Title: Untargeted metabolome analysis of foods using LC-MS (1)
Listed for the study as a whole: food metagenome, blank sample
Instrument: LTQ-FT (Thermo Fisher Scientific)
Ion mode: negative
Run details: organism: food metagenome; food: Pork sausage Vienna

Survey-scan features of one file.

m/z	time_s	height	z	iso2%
357.247	5087	5.8e3	-	-
838.600	5087	2.7e3	-	-
283.264	5092	1.2e4	1	-
848.629	5092	5.5e3	1	16
899.731	5095	2.6e3	1	-
588.314	5097	5.2e3	-	-
428.375	5097	4.0e3	1	-
528.310	5100	2.9e4	-	-
1015.698	5100	9.8e3	1	21
752.511	5100	4.6e3	1	-
325.145	5102	1.4e4	1	-
1131.665	5102	4.7e3	1	28
614.346	5102	4.4e3	-	-
1005.669	5102	3.7e3	1	-
310.121	5102	3.7e3	1	-
578.302	5105	2.3e4	1	33
868.477	5105	1.1e4	1	16
605.321	5105	3.1e3	1	-
529.313	5107	8.2e3	1	-
1069.628	5107	4.9e3	1	20
1045.627	5110	7.8e3	1	-
964.596	5110	2.7e3	1	-
283.228	5113	2.6e3	-	-
854.555	5126	1.5e4	1	14
624.352	5126	9.5e3	1	-
568.268	5128	7.8e3	1	-
995.611	5128	7.0e3	1	-
333.205	5131	6.3e3	1	-
293.212	5133	1.9e4	1	-
786.490	5133	2.9e3	1	-
764.604	5136	9.9e3	1	15
406.260	5136	2.9e3	-	-
452.272	5139	5.3e3	-	-
269.212	5139	4.5e3	-	-
905.661	5139	4.0e3	1	-
452.268	5139	2.8e3	-	-
498.380	5141	2.5e4	1	-
612.331	5141	1.4e4	1	7
905.564	5141	1.0e4	1	11
830.555	5141	9.7e3	1	16
309.280	5141	5.7e3	1	-
255.233	5141	5.3e3	1	-
488.351	5144	3.0e3	-	-
595.256	5146	1.5e4	1	-
971.612	5151	2.4e4	1	13
1017.714	5151	5.1e3	1	-
979.618	5163	5.0e3	1	-
792.540	5163	3.0e3	-	-
567.339	5166	6.0e3	-	-
582.324	5166	3.2e3	-	-
613.824	5166	2.6e3	-	-
556.299	5169	2.6e4	1	-
460.284	5169	1.2e4	1	-
545.272	5169	1.1e4	1	-
608.357	5169	9.1e3	-	-
940.597	5169	5.1e3	1	-
112.868	5169	3.6e3	-	-
1100.655	5169	3.3e3	1	-
313.239	5169	3.2e3	-	-
616.302	5169	3.1e3	-	-
1343.903	5169	3.1e3	-	-
564.353	5169	3.0e3	-	-
802.561	5169	2.7e3	1	-
690.528	5171	2.8e3	-	-
613.800	5171	2.7e3	-	-
457.236	5174	9.0e3	1	-
564.344	5174	4.5e3	1	-
564.308	5174	3.5e3	1	-
1073.636	5176	2.8e4	1	31
581.321	5176	1.1e4	-	-
281.249	5176	9.7e3	-	-
279.233	5176	7.5e3	1	-
609.361	5176	3.0e3	-	-
1309.897	5179	9.6e3	1	29
1151.654	5179	3.5e3	-	-
957.597	5179	3.5e3	1	-
690.518	5179	2.7e3	-	-
632.319	5181	7.8e3	-	-
564.314	5181	7.7e3	1	-
967.618	5181	5.8e3	1	-
1354.019	5181	3.0e3	-	-
751.779	5181	2.8e3	-	-
613.788	5181	2.6e3	-	-
778.524	5181	2.6e3	-	-
762.529	5183	3.4e3	-	-
504.302	5183	3.0e3	-	-
448.284	5185	1.1e4	1	-
488.135	5185	3.9e3	-	-
622.289	5185	3.6e3	-	-
480.301	5185	2.9e3	-	-
494.124	5187	1.5e4	-	-
784.449	5187	1.2e4	1	75
454.153	5187	7.9e3	-	-
1125.887	5187	4.0e3	-	-
456.150	5187	3.6e3	-	-
550.141	5187	3.6e3	-	-
1348.941	5187	3.2e3	-	-
504.109	5187	2.9e3	-	-
491.128	5187	2.6e3	-	-
954.576	5187	2.6e3	-	-
496.121	5187	2.6e3	-	-
818.555	5190	1.0e4	1	12
564.316	5190	7.7e3	-	-
1127.652	5190	5.6e3	-	-
271.228	5192	2.6e4	1	-
299.223	5192	9.6e3	1	-
798.477	5192	3.3e3	-	-
814.560	5197	9.3e3	-	-
1039.603	5200	1.1e4	1	25
1097.636	5200	7.6e3	1	30
614.346	5200	4.6e3	1	-
1021.628	5200	4.6e3	-	-
1107.664	5203	2.0e4	1	17
570.284	5208	3.5e3	1	-
502.294	5210	1.6e4	1	-
605.321	5210	3.3e3	-	-
561.328	5210	3.2e3	1	-
632.357	5210	3.1e3	-	-
581.303	5210	2.8e3	-	-
450.299	5210	2.6e3	-	-
1047.644	5212	9.6e3	1	22
528.301	5212	3.3e3	1	-
588.314	5215	5.5e3	-	-
656.318	5215	2.8e3	1	-
578.302	5217	2.8e4	1	36
1131.664	5217	7.4e3	1	19
1007.707	5217	2.7e3	1	-
1071.644	5220	1.6e4	1	17
1063.603	5220	1.4e4	1	19
331.264	5220	7.6e3	1	-
335.296	5220	3.8e3	-	-
1057.628	5220	3.7e3	1	-
999.667	5220	3.5e3	1	-
1121.636	5220	3.1e3	1	36
524.396	5222	1.6e4	1	-
529.332	5222	3.5e3	1	-
433.236	5225	3.0e4	1	-
1049.587	5225	3.6e3	-	-
1067.731	5225	2.8e3	-	-
838.560	5232	1.9e4	1	13
774.625	5232	4.8e3	1	-
542.250	5238	3.4e3	-	-
815.564	5240	4.8e3	1	-
460.283	5245	1.0e4	1	-
313.239	5245	4.6e3	1	-
357.247	5245	3.5e3	-	-
407.266	5245	3.1e3	-	-
277.217	5245	3.0e3	-	-
271.228	5250	2.1e4	1	-
430.974	5253	7.5e3	1	-
498.320	5253	7.0e3	1	-
382.260	5258	6.4e3	1	-
550.141	5264	2.8e3	-	-
319.228	5270	6.7e3	1	-
569.274	5270	2.7e3	-	-
454.153	5281	3.3e3	-	-
357.247	5284	2.9e3	-	-
407.292	5289	1.2e4	1	-
979.578	5292	6.3e3	-	-
536.253	5292	4.5e3	1	-
546.282	5294	4.9e3	1	-
820.477	5296	8.2e3	1	-
281.249	5299	1.2e4	1	-
526.315	5301	6.0e3	-	-
478.283	5301	4.7e3	-	-
886.549	5301	4.2e3	1	-
872.569	5304	3.7e3	-	-
486.299	5304	2.9e3	-	-
1007.611	5309	2.7e4	1	16
331.264	5311	7.4e3	1	-
528.301	5314	6.4e3	1	-
429.301	5314	5.6e3	1	-
506.316	5314	3.4e3	-	-
1057.629	5316	8.3e3	1	23
948.635	5316	3.8e3	1	-
590.347	5316	3.3e3	1	-
319.228	5316	2.6e3	-	-
564.315	5321	7.0e3	-	-
792.540	5323	4.7e3	-	-
838.561	5323	4.5e3	-	-
436.284	5323	3.1e3	-	-
850.583	5323	2.9e3	1	-
633.322	5323	2.7e3	-	-
608.357	5325	1.1e4	1	-
940.597	5325	7.1e3	-	-
762.529	5325	7.0e3	1	-
614.347	5327	1.6e4	1	-
518.093	5327	2.7e3	-	-
564.298	5327	2.7e3	-	-
954.576	5327	2.6e3	-	-
1151.654	5330	4.5e3	-	-
690.552	5330	3.0e3	-	-
972.589	5330	3.0e3	-	-
530.292	5332	9.0e3	1	-
632.319	5332	9.0e3	-	-
814.561	5332	6.0e3	1	-
1133.680	5332	4.7e3	1	-
295.228	5332	4.1e3	-	-
566.268	5332	4.1e3	1	29
1095.631	5332	3.1e3	1	-
564.357	5332	2.7e3	-	-
581.321	5335	1.4e4	1	-
271.228	5335	1.2e4	-	-
1309.898	5337	1.5e4	1	31
112.868	5337	4.7e3	-	-
582.511	5337	4.1e3	1	-
564.353	5337	3.7e3	1	-
858.549	5337	2.9e3	-	-
1100.655	5340	5.9e3	1	-
713.334	5340	5.5e3	1	-
279.233	5340	4.8e3	-	-
1152.656	5340	2.7e3	1	-
272.231	5342	3.1e3	-	-
613.823	5342	3.0e3	-	-
926.617	5342	3.0e3	1	-
564.282	5342	2.6e3	-	-
555.348	5345	3.8e3	1	-
556.309	5345	3.2e3	-	-
1141.625	5345	3.1e3	-	-
622.290	5347	3.4e3	-	-
941.600	5347	3.3e3	-	-
949.511	5351	4.2e3	1	-
1335.912	5358	1.1e4	1	39
884.564	5358	5.4e3	1	-
616.302	5358	4.1e3	-	-
838.560	5363	7.9e3	1	10
864.577	5363	3.2e3	-	-
565.321	5366	3.1e3	-	-
365.231	5366	2.7e3	-	-
319.228	5369	7.1e3	1	-
1023.643	5371	2.8e3	-	-
359.263	5371	2.8e3	-	-
546.284	5376	4.1e3	-	-
339.236	5376	3.0e3	1	-
786.445	5378	6.9e3	-	-
436.283	5381	3.1e3	-	-
572.482	5388	4.3e3	-	-
491.134	5388	3.9e3	-	-
784.449	5391	8.7e3	1	-
833.413	5391	8.1e3	1	-
432.276	5391	5.5e3	1	-
454.153	5391	3.5e3	-	-
787.449	5391	3.0e3	-	-
494.124	5394	5.8e3	1	-
493.131	5396	3.3e3	-	-
345.244	5399	4.2e3	-	-
570.284	5402	8.7e3	1	-
478.294	5406	8.1e3	1	-
466.294	5406	3.6e3	-	-
371.186	5406	2.9e3	-	-
364.286	5408	2.8e3	-	-
438.290	5411	2.1e4	-	-
845.566	5411	1.3e4	1	18
436.274	5411	1.1e4	-	-
756.516	5411	5.7e3	1	-
911.530	5415	7.7e3	-	-
768.540	5415	2.7e3	-	-
877.530	5417	3.3e3	-	-
747.872	5417	2.9e3	-	-
439.295	5417	2.7e3	-	-
517.721	5420	1.1e4	-	-
518.840	5420	5.4e3	-	-
845.085	5420	5.1e3	-	-
481.781	5420	5.0e3	-	-
858.517	5420	4.8e3	-	-
479.854	5420	4.4e3	-	-
690.556	5420	4.2e3	-	-
1381.063	5420	3.4e3	-	-
1110.439	5420	3.2e3	-	-
960.972	5420	3.0e3	-	-
448.263	5420	3.0e3	-	-
552.449	5420	2.9e3	-	-
516.730	5420	2.8e3	-	-
394.606	5420	2.6e3	-	-
895.554	5422	2.1e4	1	-
964.836	5422	1.2e4	-	-
436.273	5422	1.2e4	-	-
962.256	5422	1.2e4	-	-
1333.853	5422	1.2e4	1	-
830.558	5422	1.1e4	-	-
519.215	5422	9.4e3	-	-
561.200	5422	8.3e3	-	-
677.026	5422	8.3e3	-	-
516.977	5422	8.0e3	-	-
481.137	5422	7.1e3	-	-
610.572	5422	6.6e3	-	-
915.584	5422	6.3e3	1	-
845.541	5422	5.5e3	-	-
1348.821	5422	4.7e3	-	-
615.796	5422	4.5e3	-	-
966.131	5422	4.5e3	-	-
560.763	5422	4.2e3	-	-
518.093	5422	3.8e3	-	-
375.230	5422	3.5e3	-	-
561.638	5422	3.3e3	-	-
450.789	5422	3.2e3	-	-
450.225	5422	2.7e3	-	-
745.548	5422	2.7e3	-	-
1381.087	5422	2.7e3	-	-
963.545	5422	2.7e3	-	-
789.203	5422	2.6e3	-	-
614.744	5424	1.1e4	-	-
967.430	5424	1.1e4	-	-
959.690	5424	9.9e3	-	-
876.527	5424	5.4e3	-	-
1343.905	5424	5.0e3	-	-
912.532	5424	4.7e3	-	-
1348.942	5424	4.5e3	-	-
1354.017	5424	4.5e3	-	-
480.494	5424	3.8e3	-	-
877.584	5424	3.5e3	-	-
517.349	5424	3.4e3	-	-
840.153	5424	3.3e3	-	-
611.610	5424	3.1e3	-	-
520.341	5424	3.1e3	-	-
436.265	5424	3.0e3	-	-
843.105	5427	1.3e4	-	-
612.651	5427	9.9e3	-	-
747.096	5427	8.8e3	-	-
675.755	5427	8.1e3	-	-
673.227	5427	7.6e3	-	-
1392.910	5427	7.1e3	1	-
812.548	5427	7.1e3	1	-
847.074	5427	6.8e3	-	-
437.278	5427	6.5e3	-	-
846.079	5427	6.1e3	-	-
613.696	5427	5.7e3	-	-
839.173	5427	5.5e3	-	-
874.539	5427	5.5e3	-	-
841.135	5427	4.7e3	-	-
520.717	5427	4.2e3	-	-
862.548	5427	4.2e3	1	-
519.590	5427	4.0e3	2	-
613.818	5427	3.7e3	-	-
552.438	5427	3.1e3	-	-
577.212	5427	3.1e3	-	-
480.815	5427	2.9e3	-	-
974.798	5427	2.8e3	-	-
174.719	5427	2.8e3	-	-
516.235	5427	2.7e3	-	-
749.429	5427	2.6e3	-	-
436.290	5429	1.5e4	-	-
562.955	5429	1.3e4	-	-
750.211	5429	1.2e4	-	-
844.539	5429	1.1e4	-	-
748.650	5429	9.7e3	-	-
436.292	5429	8.6e3	-	-
560.326	5429	8.3e3	-	-
436.269	5429	6.3e3	-	-
518.467	5429	5.8e3	-	-
831.562	5429	4.9e3	-	-
690.571	5429	4.3e3	-	-
482.104	5429	4.2e3	-	-
196.038	5429	3.4e3	-	-
844.094	5429	3.1e3	-	-
394.622	5429	3.0e3	-	-
564.280	5429	2.9e3	-	-
424.973	5429	2.7e3	-	-
1332.850	5432	1.5e4	-	-
564.722	5432	3.7e3	-	-
562.515	5432	3.5e3	-	-
480.174	5432	3.1e3	-	-
239.238	5432	3.0e3	-	-
826.527	5432	2.9e3	-	-
424.962	5432	2.9e3	-	-
436.261	5432	2.9e3	-	-
876.582	5434	1.7e4	-	-
562.076	5434	8.2e3	-	-
483.724	5434	4.6e3	-	-
483.074	5434	4.5e3	-	-
559.455	5434	4.3e3	-	-
313.239	5434	4.3e3	-	-
671.969	5434	4.1e3	-	-
613.831	5434	4.0e3	-	-
1118.886	5434	3.1e3	-	-
957.138	5434	2.8e3	-	-
1120.628	5436	9.1e3	-	-
1124.128	5436	7.8e3	-	-
1122.375	5436	7.2e3	-	-
1127.651	5436	7.1e3	-	-
563.837	5436	6.1e3	-	-
1125.887	5436	5.6e3	-	-
674.489	5436	4.5e3	-	-
751.778	5436	4.5e3	-	-
450.507	5436	4.0e3	-	-
1129.421	5436	3.6e3	-	-
1349.822	5436	3.1e3	-	-
778.400	5436	3.0e3	-	-
520.215	5436	2.9e3	-	-
536.208	5436	2.7e3	-	-
520.969	5436	2.6e3	-	-
973.795	5438	4.5e3	-	-
798.569	5438	4.1e3	-	-
1056.581	5441	5.3e3	1	-
436.302	5441	2.8e3	-	-
891.680	5443	2.6e4	1	21
1328.975	5445	3.1e4	1	37
436.274	5445	1.0e4	-	-
436.277	5447	2.3e4	-	-
311.296	5447	5.9e3	1	-
